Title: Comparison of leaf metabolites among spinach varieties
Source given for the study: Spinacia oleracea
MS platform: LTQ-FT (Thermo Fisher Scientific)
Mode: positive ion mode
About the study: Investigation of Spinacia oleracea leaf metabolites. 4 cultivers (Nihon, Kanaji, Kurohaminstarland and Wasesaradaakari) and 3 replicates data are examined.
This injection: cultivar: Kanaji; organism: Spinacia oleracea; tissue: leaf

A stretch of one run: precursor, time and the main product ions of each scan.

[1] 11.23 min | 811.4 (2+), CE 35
VERY STRONG: m/z 680.4 737.0
STRONG: m/z 723.0 788.5 1165.5
MEDIUM: m/z 666.2 666.9 728.6 736.4 793.6 1066.5 1164.6 1166.7 1222.6

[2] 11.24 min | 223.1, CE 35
VERY STRONG: m/z 152.3 153.3 177.2 205.1 207.0
STRONG: m/z 195.1
MEDIUM: m/z 137.3 159.1 163.3 166.8 181.2 187.8 209.1 214.0

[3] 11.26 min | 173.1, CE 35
VERY STRONG: m/z 155.1
STRONG: m/z 127.2 131.2 145.2 156.2 164.2
MEDIUM: m/z 77.4 114.5 117.1 129.0 130.2 132.1 143.2 150.0

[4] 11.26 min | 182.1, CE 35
VERY STRONG: m/z 165.1
STRONG: m/z 136.2

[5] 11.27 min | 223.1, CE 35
VERY STRONG: m/z 152.1 153.2 195.1 205.0 207.2
STRONG: m/z 159.2 177.1
MEDIUM: m/z 136.2 145.3 166.2 167.3 181.2 182.4 187.2

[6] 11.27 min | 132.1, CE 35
VERY STRONG: m/z 86.3

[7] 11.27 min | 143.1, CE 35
VERY STRONG: m/z 125.1
MEDIUM: m/z 97.2 102.1 115.2 122.0 122.8
WEAK: m/z 71.4 101.4 131.2

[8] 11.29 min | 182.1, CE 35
VERY STRONG: m/z 165.1
STRONG: m/z 136.2

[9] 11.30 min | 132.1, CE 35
VERY STRONG: m/z 86.3

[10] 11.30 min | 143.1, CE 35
VERY STRONG: m/z 125.1
MEDIUM: m/z 97.2 102.2 115.1
WEAK: m/z 101.3 107.2 122.5

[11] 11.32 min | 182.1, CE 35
VERY STRONG: m/z 165.1
STRONG: m/z 136.2

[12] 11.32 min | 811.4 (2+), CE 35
VERY STRONG: m/z 680.2 736.7
STRONG: m/z 737.5 788.3 1165.5
MEDIUM: m/z 666.1 681.0 722.9 789.0 793.6 1065.4 1066.5 1164.5 1222.5

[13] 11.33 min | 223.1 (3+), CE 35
VERY STRONG: m/z 152.2 205.1 207.0
STRONG: m/z 137.1 139.3 153.1 166.3 177.0 194.4 195.2
MEDIUM: m/z 159.4 167.1 208.6 225.1

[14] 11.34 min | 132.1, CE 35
VERY STRONG: m/z 86.3

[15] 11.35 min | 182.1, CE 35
VERY STRONG: m/z 165.2
STRONG: m/z 136.2

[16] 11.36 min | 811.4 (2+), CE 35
VERY STRONG: m/z 680.2 737.0
STRONG: m/z 722.7 736.4 788.5 1165.5
MEDIUM: m/z 666.2 666.9 680.9 728.1 793.7 995.4 1066.5 1164.5

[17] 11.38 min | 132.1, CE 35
VERY STRONG: m/z 86.3

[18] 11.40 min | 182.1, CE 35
VERY STRONG: m/z 165.1
STRONG: m/z 136.2

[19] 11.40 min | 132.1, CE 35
VERY STRONG: m/z 86.3

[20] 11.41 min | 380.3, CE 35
VERY STRONG: m/z 311.9
MEDIUM: m/z 249.2

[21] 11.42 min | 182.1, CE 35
VERY STRONG: m/z 165.1
STRONG: m/z 136.2

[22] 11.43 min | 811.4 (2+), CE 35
VERY STRONG: m/z 736.8
STRONG: m/z 680.2 680.9 737.5 788.4 1165.5
MEDIUM: m/z 666.2 723.0 728.5 793.2 793.8 1066.4 1164.7 1222.5

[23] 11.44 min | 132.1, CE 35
VERY STRONG: m/z 86.3

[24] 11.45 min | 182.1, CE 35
VERY STRONG: m/z 165.1
STRONG: m/z 136.2

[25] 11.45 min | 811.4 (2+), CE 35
VERY STRONG: m/z 680.3 736.8
STRONG: m/z 666.4 723.0 737.5 788.5 1165.5
MEDIUM: m/z 681.0 793.3 794.0 1066.4 1164.5 1166.6 1222.5

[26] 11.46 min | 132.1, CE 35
VERY STRONG: m/z 86.3

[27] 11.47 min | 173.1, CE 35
VERY STRONG: m/z 132.2 145.1 155.1 156.3
STRONG: m/z 114.4 117.4 127.1 131.2 150.2 152.6 164.4
MEDIUM: m/z 59.4 104.3 130.3

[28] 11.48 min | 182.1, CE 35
VERY STRONG: m/z 165.1
STRONG: m/z 136.2

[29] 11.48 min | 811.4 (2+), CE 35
VERY STRONG: m/z 737.0
STRONG: m/z 680.2 736.3 788.5 1165.5
MEDIUM: m/z 666.2 681.0 722.7 727.9 793.6 1066.5 1164.5 1166.6 1222.6

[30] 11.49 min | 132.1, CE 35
VERY STRONG: m/z 86.3

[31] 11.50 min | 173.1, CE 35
VERY STRONG: m/z 132.2 145.3 155.1
STRONG: m/z 59.4 127.1 130.4 131.2 149.8 156.2
MEDIUM: m/z 104.4 128.7 129.4 148.8 150.8

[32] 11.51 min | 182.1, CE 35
VERY STRONG: m/z 165.1
STRONG: m/z 136.2

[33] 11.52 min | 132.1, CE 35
VERY STRONG: m/z 86.2

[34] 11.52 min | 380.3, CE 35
VERY STRONG: m/z 311.9
MEDIUM: m/z 249.1

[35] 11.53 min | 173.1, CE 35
VERY STRONG: m/z 145.2 155.1
STRONG: m/z 117.0 127.2 131.2 132.2 151.2 156.1
MEDIUM: m/z 104.2 114.3 115.2 130.4 136.9 149.8

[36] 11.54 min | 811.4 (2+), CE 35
VERY STRONG: m/z 680.2 736.7
STRONG: m/z 680.9 737.4 788.5 1165.5
MEDIUM: m/z 666.2 722.7 794.1 995.4 1066.4 1164.6 1166.6 1222.5

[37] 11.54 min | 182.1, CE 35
VERY STRONG: m/z 165.1
STRONG: m/z 136.2

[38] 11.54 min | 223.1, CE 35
VERY STRONG: m/z 195.0
STRONG: m/z 152.2 153.2 177.1 178.1 205.0 207.2
MEDIUM: m/z 137.2 159.1 165.2 186.8 197.2 200.8 206.2

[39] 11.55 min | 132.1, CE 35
VERY STRONG: m/z 86.3

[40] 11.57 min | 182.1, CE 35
VERY STRONG: m/z 165.2
STRONG: m/z 136.3

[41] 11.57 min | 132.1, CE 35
VERY STRONG: m/z 86.3

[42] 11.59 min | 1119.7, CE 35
VERY STRONG: m/z 756.6

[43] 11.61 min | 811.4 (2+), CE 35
VERY STRONG: m/z 736.8
STRONG: m/z 680.5 788.4
MEDIUM: m/z 666.1 679.7 722.8 793.3 793.9 1065.5 1066.5 1164.6 1165.5 1166.5 1222.5

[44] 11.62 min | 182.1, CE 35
VERY STRONG: m/z 165.1
STRONG: m/z 136.2

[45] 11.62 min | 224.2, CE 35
VERY STRONG: m/z 207.2
STRONG: m/z 165.2 178.1 183.0 196.2 206.1
MEDIUM: m/z 142.2 164.5 179.5 180.3 201.0 208.2 214.9 217.8

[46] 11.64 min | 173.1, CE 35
VERY STRONG: m/z 127.2 132.2 145.3 155.1 156.2 163.7
STRONG: m/z 59.3 89.4 128.3 129.3 130.3 131.3 143.3 149.8

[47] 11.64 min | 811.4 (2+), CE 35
VERY STRONG: m/z 736.9
STRONG: m/z 680.2 788.5
MEDIUM: m/z 666.5 681.0 723.0 728.0 793.6 1066.5 1164.6 1165.5 1222.5
WEAK: m/z 1166.6 1221.6

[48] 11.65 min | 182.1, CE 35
VERY STRONG: m/z 165.1
STRONG: m/z 136.2

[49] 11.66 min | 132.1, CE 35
VERY STRONG: m/z 86.3

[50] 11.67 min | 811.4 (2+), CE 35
VERY STRONG: m/z 736.8
STRONG: m/z 680.0 680.6 737.5 1165.5
MEDIUM: m/z 666.2 722.9 788.3 789.0 793.7 1066.5 1164.6 1166.5 1222.5

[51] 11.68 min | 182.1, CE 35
VERY STRONG: m/z 165.1
STRONG: m/z 136.2

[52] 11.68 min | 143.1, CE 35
VERY STRONG: m/z 125.2
MEDIUM: m/z 97.3 115.3
WEAK: m/z 101.2 102.2

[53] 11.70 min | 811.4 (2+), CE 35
VERY STRONG: m/z 680.2 736.7
STRONG: m/z 680.8 722.8 737.5 788.5 1165.5
MEDIUM: m/z 666.2 793.7 995.5 1066.4 1164.6 1166.6 1222.5

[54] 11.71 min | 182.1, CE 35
VERY STRONG: m/z 165.1
STRONG: m/z 136.2

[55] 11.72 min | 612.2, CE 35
VERY STRONG: m/z 398.2 399.2 450.1 451.3
STRONG: m/z 196.2 367.3 397.2 400.3 438.1 449.2 579.2 580.3
MEDIUM: m/z 368.4 448.2

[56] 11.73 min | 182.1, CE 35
VERY STRONG: m/z 165.1
STRONG: m/z 136.3

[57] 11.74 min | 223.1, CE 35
VERY STRONG: m/z 152.2 177.2 195.2 205.1
STRONG: m/z 153.1 179.4 181.2 182.0 187.2 200.0 207.2
MEDIUM: m/z 138.3 165.3 212.7

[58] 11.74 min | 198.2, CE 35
VERY STRONG: m/z 81.3 83.3 97.3 107.2 157.2 180.1
STRONG: m/z 69.4 93.3 95.3 100.3 111.3 114.3 121.2 125.2

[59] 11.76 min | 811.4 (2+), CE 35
VERY STRONG: m/z 680.4 736.8
STRONG: m/z 723.0 737.6 788.3 1165.5
MEDIUM: m/z 666.5 728.0 789.0 793.6 1066.6 1164.5 1166.6 1222.5

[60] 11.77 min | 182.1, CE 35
VERY STRONG: m/z 165.1
STRONG: m/z 136.2

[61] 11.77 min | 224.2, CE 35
VERY STRONG: m/z 187.1 207.0 214.7
STRONG: m/z 165.1 178.1 183.0 196.2
MEDIUM: m/z 154.3 159.1 174.1 186.2 199.1 207.9 215.7

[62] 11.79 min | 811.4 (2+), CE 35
VERY STRONG: m/z 680.2 736.8
STRONG: m/z 666.2 680.9 723.1 737.5 788.5 1165.5
MEDIUM: m/z 727.7 728.4 793.6 1066.4 1164.6 1222.4

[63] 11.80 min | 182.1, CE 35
VERY STRONG: m/z 165.1
STRONG: m/z 136.2

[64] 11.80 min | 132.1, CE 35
VERY STRONG: m/z 86.2

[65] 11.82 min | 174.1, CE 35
VERY STRONG: m/z 153.2 164.7
STRONG: m/z 114.2 156.1 162.0
MEDIUM: m/z 115.2 128.2 132.3 143.7 151.7 157.2 159.1
WEAK: m/z 118.3 150.8

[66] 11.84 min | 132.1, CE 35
VERY STRONG: m/z 86.3

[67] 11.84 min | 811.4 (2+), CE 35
VERY STRONG: m/z 680.2 737.1
STRONG: m/z 681.0 722.9 736.4 788.4 1165.5
MEDIUM: m/z 666.2 728.1 793.8 1066.4 1164.6 1166.5 1222.5

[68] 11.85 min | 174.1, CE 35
VERY STRONG: m/z 153.3
STRONG: m/z 114.1 128.3 132.1 151.7 156.1 161.8 164.8
MEDIUM: m/z 115.3 133.2 143.5 157.2 159.2
WEAK: m/z 146.1

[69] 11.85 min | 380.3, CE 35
VERY STRONG: m/z 311.9
STRONG: m/z 249.1

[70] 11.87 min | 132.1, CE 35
VERY STRONG: m/z 86.3

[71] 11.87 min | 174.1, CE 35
VERY STRONG: m/z 153.1 156.1 165.0
STRONG: m/z 114.2 115.3 128.3 132.4 150.9 151.8 153.8
MEDIUM: m/z 131.6 143.8 157.2 162.0

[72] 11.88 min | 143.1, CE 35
VERY STRONG: m/z 125.2
MEDIUM: m/z 97.3 102.1 115.4 122.3
WEAK: m/z 55.4 83.3 101.3

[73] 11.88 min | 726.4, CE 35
VERY STRONG: m/z 564.9 594.8 609.4 614.0 652.9 708.9
STRONG: m/z 346.3 407.2 463.8 536.0 545.0 594.2 627.7 636.1

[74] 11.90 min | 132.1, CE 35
VERY STRONG: m/z 86.3

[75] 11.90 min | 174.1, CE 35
VERY STRONG: m/z 115.3 128.2 153.2 156.1 157.3 164.7
STRONG: m/z 114.3 132.3 145.3
MEDIUM: m/z 118.1 143.5 146.5 150.9 161.8

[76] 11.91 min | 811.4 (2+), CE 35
VERY STRONG: m/z 680.2 736.8
STRONG: m/z 666.2 737.4 788.3 1165.5
MEDIUM: m/z 680.9 722.7 789.0 793.6 1066.4 1164.6 1166.5 1222.6

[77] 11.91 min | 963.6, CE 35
VERY STRONG: m/z 624.9

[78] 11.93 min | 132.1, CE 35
VERY STRONG: m/z 86.3

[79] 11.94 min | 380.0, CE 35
VERY STRONG: m/z 311.9
MEDIUM: m/z 249.0

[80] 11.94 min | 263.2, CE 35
VERY STRONG: m/z 132.2 245.0
STRONG: m/z 217.0 253.9
MEDIUM: m/z 175.3 196.7 203.5 207.3 221.9 227.2 235.1 243.4 246.2 247.3

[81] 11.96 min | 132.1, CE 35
VERY STRONG: m/z 86.3

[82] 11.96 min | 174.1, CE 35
VERY STRONG: m/z 115.2
STRONG: m/z 157.2
MEDIUM: m/z 72.3 73.3 132.4 156.2
WEAK: m/z 128.3

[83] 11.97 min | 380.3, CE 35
VERY STRONG: m/z 312.0
STRONG: m/z 249.1

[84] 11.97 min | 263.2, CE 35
VERY STRONG: m/z 132.3 245.0
STRONG: m/z 217.2 222.0 231.3
MEDIUM: m/z 157.3 163.3 201.1 204.2 207.1 220.3 233.1 246.0 255.1

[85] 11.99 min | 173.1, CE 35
VERY STRONG: m/z 145.1 155.1
STRONG: m/z 59.4 117.3 127.1 130.5 131.3 132.2 156.1 163.6 164.3
MEDIUM: m/z 104.3 143.5 150.4

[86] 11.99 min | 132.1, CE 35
VERY STRONG: m/z 86.3

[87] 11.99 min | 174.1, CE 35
VERY STRONG: m/z 115.2
STRONG: m/z 157.2
MEDIUM: m/z 72.3 73.4 132.2 156.0
WEAK: m/z 128.3 153.1 164.8

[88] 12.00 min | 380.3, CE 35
VERY STRONG: m/z 311.9
STRONG: m/z 249.1

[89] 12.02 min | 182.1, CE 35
VERY STRONG: m/z 165.1
STRONG: m/z 136.2

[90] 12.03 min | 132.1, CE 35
VERY STRONG: m/z 86.3

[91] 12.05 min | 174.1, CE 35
VERY STRONG: m/z 115.2
STRONG: m/z 157.2
MEDIUM: m/z 72.3 73.4 128.2 132.3 146.1 156.1
WEAK: m/z 118.3 159.2
